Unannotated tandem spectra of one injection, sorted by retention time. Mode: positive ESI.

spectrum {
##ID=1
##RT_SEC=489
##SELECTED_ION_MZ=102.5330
| mass/charge | RelativeIntensity % |
| :-: | :-: |
| 56.9655 | 100 |
| 70.0130 | 4 |
| 79.0183 | 33 |
| 88.0234 | 19 |
}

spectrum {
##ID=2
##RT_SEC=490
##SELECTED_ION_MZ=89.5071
| mass/charge | RelativeIntensity % |
| :-: | :-: |
| 61.0289 | 6 |
| 70.0654 | 8 |
| 72.0450 | 11 |
| 72.0813 | 100 |
}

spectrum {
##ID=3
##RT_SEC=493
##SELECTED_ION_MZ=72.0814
| mass/charge | RelativeIntensity % |
| :-: | :-: |
| 53.0392 | 2 |
| 55.0185 | 4 |
| 55.0550 | 40 |
| 56.0502 | 2 |
| 57.0580 | 11 |
| 72.0813 | 100 |
}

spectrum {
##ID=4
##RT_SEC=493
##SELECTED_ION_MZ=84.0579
| mass/charge | RelativeIntensity % |
| :-: | :-: |
| 56.0502 | 75 |
| 59.0667 | 2 |
| 67.0548 | 3 |
| 84.0560 | 100 |
}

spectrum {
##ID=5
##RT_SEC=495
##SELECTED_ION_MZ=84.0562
| mass/charge | RelativeIntensity % |
| :-: | :-: |
| 56.0502 | 76 |
| 67.0548 | 3 |
| 84.0559 | 100 |
}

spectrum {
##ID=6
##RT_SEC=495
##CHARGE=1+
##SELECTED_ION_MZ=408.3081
| mass/charge | RelativeIntensity % |
| :-: | :-: |
| 69.8867 | 30 |
| 81.0189 | 100 |
| 94.0267 | 35 |
| 136.0733 | 6 |
| 164.1046 | 19 |
| 178.1199 | 7 |
| 192.1367 | 6 |
| 206.1507 | 7 |
| 221.1744 | 29 |
| 236.1621 | 24 |
| 248.1623 | 7 |
| 250.1773 | 93 |
| 266.1720 | 23 |
| 406.2904 | 6 |
}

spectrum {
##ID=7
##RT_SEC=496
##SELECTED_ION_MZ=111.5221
| mass/charge | RelativeIntensity % |
| :-: | :-: |
| 88.0046 | 100 |
| 89.0024 | 40 |
| 97.0098 | 58 |
| 98.0074 | 17 |
}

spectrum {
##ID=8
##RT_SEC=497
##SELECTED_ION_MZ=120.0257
| mass/charge | RelativeIntensity % |
| :-: | :-: |
| 74.0606 | 29 |
| 102.0548 | 7 |
| 102.0918 | 100 |
| 103.0546 | 7 |
}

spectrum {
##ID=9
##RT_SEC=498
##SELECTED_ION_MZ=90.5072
| mass/charge | RelativeIntensity % |
| :-: | :-: |
| 70.0658 | 5 |
| 72.0813 | 100 |
}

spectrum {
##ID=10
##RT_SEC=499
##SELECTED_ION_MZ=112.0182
| mass/charge | RelativeIntensity % |
| :-: | :-: |
| 88.0047 | 7 |
| 89.0023 | 100 |
| 97.0100 | 5 |
| 98.0075 | 73 |
| 100.0121 | 6 |
| 101.0117 | 6 |
| 112.0180 | 34 |
}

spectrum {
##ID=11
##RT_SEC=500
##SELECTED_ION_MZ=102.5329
| mass/charge | RelativeIntensity % |
| :-: | :-: |
| 56.9655 | 100 |
| 60.0452 | 4 |
| 70.0132 | 9 |
| 79.0184 | 51 |
| 88.0234 | 19 |
}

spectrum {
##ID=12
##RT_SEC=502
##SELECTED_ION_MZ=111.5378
| mass/charge | RelativeIntensity % |
| :-: | :-: |
| 70.0658 | 5 |
| 78.9998 | 3 |
| 88.0046 | 100 |
| 89.0023 | 85 |
| 97.0099 | 58 |
| 98.0076 | 49 |
| 100.0119 | 5 |
}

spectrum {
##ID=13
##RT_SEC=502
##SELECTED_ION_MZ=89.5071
| mass/charge | RelativeIntensity % |
| :-: | :-: |
| 61.0292 | 10 |
| 72.0449 | 21 |
| 72.0813 | 100 |
| 84.9380 | 4 |
}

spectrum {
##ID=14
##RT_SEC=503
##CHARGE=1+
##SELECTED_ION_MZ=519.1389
| mass/charge | RelativeIntensity % |
| :-: | :-: |
| 73.0472 | 27 |
| 91.0578 | 45 |
| 114.0734 | 15 |
| 149.0447 | 32 |
| 167.0550 | 37 |
| 190.0707 | 7 |
| 225.0417 | 6 |
| 266.9978 | 19 |
| 281.0504 | 15 |
| 283.0297 | 25 |
| 299.0609 | 100 |
| 344.9748 | 21 |
| 359.0265 | 6 |
| 415.0357 | 15 |
}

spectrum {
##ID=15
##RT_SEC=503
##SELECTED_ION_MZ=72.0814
| mass/charge | RelativeIntensity % |
| :-: | :-: |
| 53.0393 | 2 |
| 55.0186 | 4 |
| 55.0549 | 47 |
| 57.0580 | 11 |
| 72.0813 | 100 |
}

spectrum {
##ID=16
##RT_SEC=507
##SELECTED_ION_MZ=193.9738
| mass/charge | RelativeIntensity % |
| :-: | :-: |
| 58.0658 | 25 |
| 107.0493 | 24 |
| 135.0440 | 100 |
| 176.0703 | 4 |
}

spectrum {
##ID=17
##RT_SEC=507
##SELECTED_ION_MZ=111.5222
| mass/charge | RelativeIntensity % |
| :-: | :-: |
| 57.9356 | 5 |
| 70.0657 | 8 |
| 88.0046 | 100 |
| 89.0023 | 53 |
| 97.0098 | 69 |
| 98.0075 | 27 |
| 100.0136 | 5 |
}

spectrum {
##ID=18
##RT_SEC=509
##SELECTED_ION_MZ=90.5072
| mass/charge | RelativeIntensity % |
| :-: | :-: |
| 70.0657 | 7 |
| 72.0813 | 100 |
}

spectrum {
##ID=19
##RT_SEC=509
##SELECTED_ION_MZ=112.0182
| mass/charge | RelativeIntensity % |
| :-: | :-: |
| 79.9972 | 5 |
| 88.0047 | 7 |
| 89.0023 | 100 |
| 97.0098 | 4 |
| 98.0076 | 58 |
| 100.0147 | 6 |
| 101.0113 | 5 |
| 107.0129 | 4 |
| 112.0181 | 31 |
}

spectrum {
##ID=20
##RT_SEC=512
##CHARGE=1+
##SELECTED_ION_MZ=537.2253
| mass/charge | RelativeIntensity % |
| :-: | :-: |
| 71.9133 | 4 |
| 280.1058 | 25 |
| 295.0933 | 100 |
| 336.1212 | 3 |
| 537.2238 | 62 |
}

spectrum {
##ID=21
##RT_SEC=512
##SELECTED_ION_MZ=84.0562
| mass/charge | RelativeIntensity % |
| :-: | :-: |
| 56.0502 | 56 |
| 67.0547 | 3 |
| 84.0559 | 100 |
}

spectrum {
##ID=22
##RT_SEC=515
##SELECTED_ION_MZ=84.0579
| mass/charge | RelativeIntensity % |
| :-: | :-: |
| 56.0502 | 51 |
| 57.0534 | 12 |
| 62.0881 | 2 |
| 84.0560 | 100 |
}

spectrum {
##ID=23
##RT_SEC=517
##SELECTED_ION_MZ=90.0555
| mass/charge | RelativeIntensity % |
| :-: | :-: |
| 70.0657 | 4 |
| 72.0813 | 100 |
| 90.0553 | 11 |
}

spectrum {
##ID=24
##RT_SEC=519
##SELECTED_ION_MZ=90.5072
| mass/charge | RelativeIntensity % |
| :-: | :-: |
| 70.0655 | 5 |
| 72.0813 | 100 |
}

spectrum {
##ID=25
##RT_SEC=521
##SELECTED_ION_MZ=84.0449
| mass/charge | RelativeIntensity % |
| :-: | :-: |
| 51.9277 | 1 |
| 56.0502 | 20 |
| 57.0454 | 1 |
| 57.0535 | 6 |
| 84.0448 | 100 |
}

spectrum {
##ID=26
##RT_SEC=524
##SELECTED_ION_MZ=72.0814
| mass/charge | RelativeIntensity % |
| :-: | :-: |
| 55.0186 | 2 |
| 55.0550 | 42 |
| 57.0581 | 11 |
| 72.0813 | 100 |
}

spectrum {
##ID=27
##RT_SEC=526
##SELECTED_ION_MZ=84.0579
| mass/charge | RelativeIntensity % |
| :-: | :-: |
| 56.0501 | 52 |
| 56.0878 | 2 |
| 57.0535 | 23 |
| 84.0559 | 100 |
}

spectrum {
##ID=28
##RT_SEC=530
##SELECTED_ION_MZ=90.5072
| mass/charge | RelativeIntensity % |
| :-: | :-: |
| 65.0391 | 4 |
| 70.0656 | 4 |
| 72.0813 | 100 |
}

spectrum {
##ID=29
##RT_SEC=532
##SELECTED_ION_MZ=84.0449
| mass/charge | RelativeIntensity % |
| :-: | :-: |
| 56.0502 | 29 |
| 57.0535 | 15 |
| 84.0448 | 100 |
}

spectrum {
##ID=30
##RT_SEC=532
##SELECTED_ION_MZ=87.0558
| mass/charge | RelativeIntensity % |
| :-: | :-: |
| 59.0611 | 20 |
| 70.0657 | 100 |
| 87.0557 | 33 |
}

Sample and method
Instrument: Q Exactive Plus
Study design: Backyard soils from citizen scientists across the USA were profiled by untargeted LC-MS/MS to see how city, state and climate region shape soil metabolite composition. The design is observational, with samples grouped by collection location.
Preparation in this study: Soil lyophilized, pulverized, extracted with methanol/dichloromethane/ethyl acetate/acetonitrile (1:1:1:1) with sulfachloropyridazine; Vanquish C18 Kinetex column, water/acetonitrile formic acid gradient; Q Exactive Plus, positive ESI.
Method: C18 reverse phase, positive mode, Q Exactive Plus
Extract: methanol/dichloromethane/ethyl acetate/acetonitrile 1:1:1:1
State: OK
Material: backyard soil
Setting: city: Binger
Data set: Universtiy of Oklahoma USA soils 2019
MassIVE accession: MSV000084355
